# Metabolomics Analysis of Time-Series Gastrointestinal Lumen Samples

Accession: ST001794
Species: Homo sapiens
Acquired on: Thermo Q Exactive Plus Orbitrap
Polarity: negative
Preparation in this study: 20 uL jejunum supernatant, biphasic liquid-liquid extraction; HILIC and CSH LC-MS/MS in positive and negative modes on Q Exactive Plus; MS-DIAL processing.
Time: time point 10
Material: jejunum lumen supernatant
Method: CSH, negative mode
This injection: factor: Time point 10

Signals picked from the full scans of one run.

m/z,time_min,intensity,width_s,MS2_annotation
331.2663,2.85,1.6e6,4,
141.0152,2.86,5.7e6,9,
212.0174,2.87,1.5e6,23,
172.9564,2.92,3.1e6,11,
154.9457,2.92,2.3e6,10,
403.3049,2.95,1.2e7,3,
212.0827,2.95,2.3e6,2,
353.3047,2.95,1.5e6,3,C22H41O3-
212.1326,2.95,1.3e6,4,
379.2605,2.95,4.5e6,3,
389.2895,2.95,1.6e6,3,
295.2630,3.01,1.9e7,4,
389.2893,3.04,2.8e7,3,
379.2605,3.04,2.3e7,3,
141.0152,3.04,6.1e6,22,
269.2475,3.04,4.0e6,3,
403.3046,3.05,2.3e8,3,
212.1296,3.05,1.6e6,21,
212.0191,3.07,1.4e6,4,
429.3203,3.07,1.3e6,3,
461.2475,3.12,2.7e6,3,
923.5032,3.12,1.6e6,3,*OCC(O)COP(=O)(O)OCC(O)COP(=O)(O)OCC(O)CO* with * = 2 chains; 36:4 in total; C45H82O15P2 [M-H]-
429.3204,3.15,1.6e6,3,
441.2482,3.15,1.2e6,3,
391.2870,3.17,1.2e7,30,
377.2714,3.17,2.4e6,2,
443.2996,3.17,1.6e6,2,
457.3153,3.18,3.1e7,2,
367.2425,3.18,5.7e6,9,
463.3264,3.18,1.9e6,11,
433.2707,3.19,8.9e6,3,
681.5650,3.19,4.5e6,2,
615.5368,3.19,6.2e6,3,
329.2686,3.20,2.6e6,3,
468.3128,3.20,2.3e6,3,
283.2629,3.21,1.5e9,3,
567.5336,3.21,3.7e7,2,C36H71O4-
365.2657,3.21,2.5e7,3,
379.2505,3.21,1.8e7,4,
319.2395,3.21,2.7e6,2,
589.5156,3.21,1.3e7,3,C36H70NaO4-
351.2501,3.21,3.2e6,4,
671.5189,3.21,1.7e6,3,
281.9564,3.21,1.6e6,3,
284.5785,3.21,1.5e6,3,
641.5704,3.23,1.8e6,2,
417.3206,3.23,1.1e7,2,
403.3048,3.23,2.1e6,2,
212.0169,3.23,1.6e6,6,
393.2758,3.24,3.9e6,2,
762.5326,3.26,1.7e6,2,
760.5171,3.26,1.3e6,2,
483.2432,3.28,1.3e6,3,
309.2785,3.29,2.5e8,2,
405.2661,3.29,7.8e6,2,
619.5649,3.29,3.0e6,2,
641.5507,3.29,2.8e6,2,
667.5866,3.30,1.4e6,2,
443.3360,3.30,1.3e6,3,
417.3206,3.31,2.6e7,2,
403.3049,3.31,3.8e6,2,
393.2760,3.31,5.9e6,2,
212.1303,3.31,1.5e6,10,
760.5170,3.33,3.4e6,2,
212.1279,3.34,1.3e6,6,
443.3362,3.37,2.9e6,2,
710.5346,3.38,2.8e6,3,
760.5172,3.39,2.3e6,2,
212.0196,3.41,1.2e6,3,
154.9458,3.45,1.9e6,90,
297.2787,3.48,8.9e6,3,
141.0153,3.50,6.0e6,14,
762.5329,3.50,5.9e6,2,
736.5174,3.53,1.4e6,3,
712.5502,3.57,6.2e6,2,
738.5061,3.58,2.5e7,6,C41H73NO8P-
762.5326,3.58,2.0e7,3,
740.5125,3.58,2.8e6,3,
212.0174,3.59,1.6e6,3,
686.5345,3.61,1.3e6,2,
739.5096,3.63,1.1e7,3,
212.0650,3.64,2.8e6,3,
712.5504,3.66,1.3e7,3,
212.0156,3.66,1.5e6,7,
212.1308,3.68,1.5e6,19,
744.5226,3.72,2.3e6,2,
141.0153,3.74,5.9e6,3,
212.0173,3.77,1.6e6,16,
311.2942,3.78,3.0e8,3,
407.2818,3.78,1.0e7,3,
393.2972,3.78,7.4e6,3,
623.5963,3.78,4.7e6,2,
645.5784,3.78,2.1e6,2,
379.2813,3.78,1.8e6,3,C21H40NaO4-
643.5680,3.78,1.7e6,3,
411.2725,3.78,1.5e6,2,
485.2589,3.79,2.1e6,3,
212.1282,3.81,1.5e6,8,
337.3100,3.82,3.7e6,3,
794.5073,3.82,2.8e6,3,
